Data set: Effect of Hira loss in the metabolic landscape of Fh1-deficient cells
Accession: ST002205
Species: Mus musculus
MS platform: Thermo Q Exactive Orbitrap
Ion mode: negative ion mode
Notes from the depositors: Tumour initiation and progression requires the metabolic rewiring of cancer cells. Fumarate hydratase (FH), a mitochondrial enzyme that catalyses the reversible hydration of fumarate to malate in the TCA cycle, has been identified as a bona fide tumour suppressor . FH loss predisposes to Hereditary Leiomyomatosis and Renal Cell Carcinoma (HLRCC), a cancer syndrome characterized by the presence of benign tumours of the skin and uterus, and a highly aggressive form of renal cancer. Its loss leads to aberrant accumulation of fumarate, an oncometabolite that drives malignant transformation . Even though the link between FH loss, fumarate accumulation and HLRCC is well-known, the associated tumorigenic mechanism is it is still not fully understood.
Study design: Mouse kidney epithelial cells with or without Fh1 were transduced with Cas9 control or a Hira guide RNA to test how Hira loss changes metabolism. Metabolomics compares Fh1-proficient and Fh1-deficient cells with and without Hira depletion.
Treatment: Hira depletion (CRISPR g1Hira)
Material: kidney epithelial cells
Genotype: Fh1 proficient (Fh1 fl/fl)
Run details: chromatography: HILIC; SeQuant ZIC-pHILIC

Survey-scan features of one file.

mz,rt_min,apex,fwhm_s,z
359.133,4.58,4.7e5,14,1
219.099,4.58,4.4e5,20,-
399.987,4.58,2.8e5,16,1
386.183,4.58,2.7e5,34,1
178.816,4.58,2.3e5,20,-
188.037,4.58,1.7e5,16,-
173.082,4.58,1.4e5,19,-
155.002,4.58,1.2e5,33,-
146.041,4.58,1.2e5,8,-
199.098,4.58,1.1e5,161,-
192.034,4.60,5.3e5,17,-
323.009,4.60,5.2e5,15,1
266.064,4.60,3.2e5,17,-
297.095,4.60,1.9e5,10,-
242.104,4.60,1.4e5,57,-
134.865,4.60,1.3e5,12,-
325.185,4.60,1.3e5,34,-
244.032,4.60,1.2e5,16,-
299.114,4.60,9.5e4,17,-
326.125,4.60,9.4e4,13,-
265.148,4.62,6.4e5,38,-
324.006,4.62,5.0e5,15,-
194.906,4.62,4.4e5,51,-
100.041,4.62,3.7e5,14,-
243.088,4.62,3.4e5,51,-
225.077,4.62,2.4e5,141,-
296.115,4.62,2.1e5,46,-
208.935,4.62,2.0e5,19,-
367.119,4.62,2.0e5,33,-
461.161,4.62,1.9e5,37,-
194.119,4.62,1.8e5,37,-
215.093,4.62,1.8e5,126,-
530.256,4.62,1.5e5,13,1
419.012,4.62,1.4e5,17,-
418.188,4.62,1.3e5,28,-
126.987,4.62,1.3e5,13,-
244.120,4.62,1.3e5,55,-
270.099,4.62,1.2e5,64,-
231.088,4.62,9.6e4,36,-
195.906,4.62,9.4e4,21,-
136.992,4.64,7.7e5,125,-
173.057,4.64,4.8e5,17,-
73.029,4.64,4.2e5,176,-
80.965,4.64,3.4e5,277,-
244.095,4.64,2.9e5,14,-
254.104,4.64,2.0e5,145,-
284.992,4.64,1.8e5,17,-
311.169,4.64,1.4e5,55,-
444.200,4.66,3.9e5,31,1
310.130,4.66,3.0e5,65,-
181.062,4.66,1.7e5,66,-
282.994,4.66,1.6e5,17,-
294.180,4.66,1.5e5,22,-
225.025,4.66,1.4e5,10,-
203.057,4.66,1.3e5,129,-
172.001,4.66,1.2e5,40,-
121.051,4.68,7.0e5,14,-
246.110,4.68,9.0e4,35,-
173.046,4.70,7.0e5,152,-
170.102,4.70,1.7e5,46,-
377.034,4.70,1.2e5,16,-
255.088,4.70,1.0e5,35,-
176.057,4.70,9.0e4,28,-
172.993,4.73,1.6e5,43,-
167.054,4.73,1.1e5,62,-
107.934,4.81,1.1e5,85,-
225.056,4.83,1.5e5,30,-
336.899,4.87,9.4e4,25,-
91.040,4.89,3.1e5,159,-
407.174,4.89,2.6e5,11,1
625.260,4.89,2.4e5,18,1
640.244,4.89,1.9e5,13,1
116.051,4.89,1.6e5,15,-
125.900,4.89,1.5e5,11,-
306.077,4.89,1.5e5,38,-
455.026,4.89,1.1e5,13,-
115.004,4.91,7.3e5,14,-
225.065,4.91,3.3e5,19,-
429.155,4.91,3.1e5,12,1
392.127,4.91,1.1e5,23,-
256.094,4.91,1.0e5,28,-
93.035,4.93,1.1e6,32,-
125.900,4.95,1.2e5,9,-
245.115,4.95,1.1e5,84,-
203.073,4.95,9.9e4,16,-
93.009,4.97,9.0e4,48,-
155.047,5.01,1.0e5,35,-
226.084,5.01,9.7e4,30,-
330.991,5.05,4.5e5,27,-
219.165,5.05,9.3e4,22,-
113.036,5.08,8.4e5,30,-
274.105,5.12,1.4e5,36,-
125.900,5.12,1.3e5,9,-
412.075,5.12,8.8e4,47,-
309.060,5.16,1.8e5,16,-
214.022,5.16,1.4e5,20,-
175.061,5.16,9.0e4,61,-
180.034,5.26,5.7e5,22,-
123.057,5.26,1.4e5,162,-
354.000,5.28,2.3e5,23,-
125.900,5.28,1.1e5,9,-
146.083,5.30,3.9e5,20,-
320.048,5.34,1.1e5,19,-
244.066,5.34,1.1e5,17,-
153.031,5.34,9.0e4,20,-
110.072,5.36,8.8e4,153,-
219.165,5.36,8.8e4,21,-
259.130,5.38,2.5e5,42,-
125.900,5.38,1.3e5,7,-
243.063,5.40,9.8e5,18,-
215.024,5.44,4.0e5,22,-
116.067,5.45,1.7e5,20,-
167.054,5.45,1.1e5,6,-
123.902,5.47,3.6e5,84,-
206.047,5.47,3.0e5,93,-
125.900,5.47,1.3e5,8,-
154.948,5.49,4.0e5,55,-
283.078,5.49,2.0e5,37,-
152.996,5.49,2.0e5,40,-
173.057,5.51,1.9e5,37,-
194.083,5.51,1.1e5,157,-
116.066,5.53,9.5e4,22,-
206.067,5.55,2.1e5,45,-
381.204,5.57,6.5e5,27,-
233.078,5.57,3.4e5,41,-
174.955,5.57,1.6e5,31,-
117.069,5.57,1.5e5,21,-
143.046,5.57,1.5e5,16,-
167.054,5.57,9.4e4,6,-
211.062,5.59,2.3e5,136,-
325.157,5.59,1.5e5,27,-
317.140,5.59,1.1e5,38,-
332.860,5.59,1.1e5,35,-
315.003,5.59,1.0e5,15,-
343.064,5.61,5.5e5,57,-
241.072,5.61,3.7e5,148,-
377.143,5.61,3.5e5,91,-
290.038,5.61,3.4e5,23,-
296.074,5.61,2.8e5,15,-
342.135,5.61,2.4e5,38,-
208.935,5.61,2.2e5,24,-
313.932,5.61,1.9e5,33,-
312.973,5.61,1.6e5,89,-
210.077,5.61,1.4e5,44,-
250.037,5.61,1.4e5,91,-
144.067,5.61,1.4e5,38,-
210.932,5.61,8.9e4,21,-
125.125,5.63,4.6e5,22,-
232.925,5.63,3.3e5,38,-
116.075,5.63,2.4e5,19,-
382.208,5.63,1.5e5,26,-
125.900,5.63,1.4e5,19,-
275.093,5.63,1.3e5,45,-
327.160,5.63,1.1e5,23,-
235.954,5.65,4.7e5,41,-
173.958,5.65,2.4e5,37,-
278.985,5.65,9.8e4,16,-
355.099,5.67,1.5e5,86,-
105.019,5.69,1.2e6,16,-
175.073,5.69,2.4e5,50,-
123.116,5.69,2.1e5,19,-
208.993,5.69,1.4e5,38,-
126.020,5.69,1.4e5,37,-
304.982,5.69,1.4e5,37,-
96.978,5.69,1.2e5,144,-
111.009,5.69,1.1e5,140,-
219.164,5.71,9.4e4,16,-
286.971,5.73,1.3e5,23,-
155.072,5.73,1.0e5,82,-
125.900,5.76,1.3e5,14,-
156.067,5.84,2.9e5,66,-
167.054,5.84,1.1e5,24,-
144.030,5.86,2.3e5,38,-
164.036,5.86,1.8e5,119,-
149.046,5.86,9.3e4,31,-
79.956,5.88,9.9e4,96,-
411.091,5.90,1.2e5,110,-
421.170,5.90,8.7e4,92,-
93.035,5.92,1.2e6,10,-
214.057,5.92,1.4e5,17,-
333.013,5.94,4.1e5,20,1
242.081,5.94,3.7e5,28,-
171.078,5.94,2.2e5,36,-
311.116,5.96,5.9e5,14,1
187.038,5.96,1.0e5,19,-
265.074,5.98,4.3e5,19,1
145.062,5.98,1.5e5,63,-
266.125,6.00,4.3e5,15,-
321.167,6.00,2.3e5,17,-
310.120,6.00,1.3e5,14,-
264.078,6.00,1.1e5,16,-
332.017,6.00,1.1e5,19,-
362.150,6.00,9.3e4,17,-
80.917,6.02,6.1e5,7,-
78.919,6.02,5.4e5,7,-
118.051,6.02,3.1e5,59,-
255.035,6.02,2.5e5,19,-
105.019,6.04,1.1e6,33,1
288.022,6.04,3.8e5,20,-
125.900,6.04,1.1e5,7,-
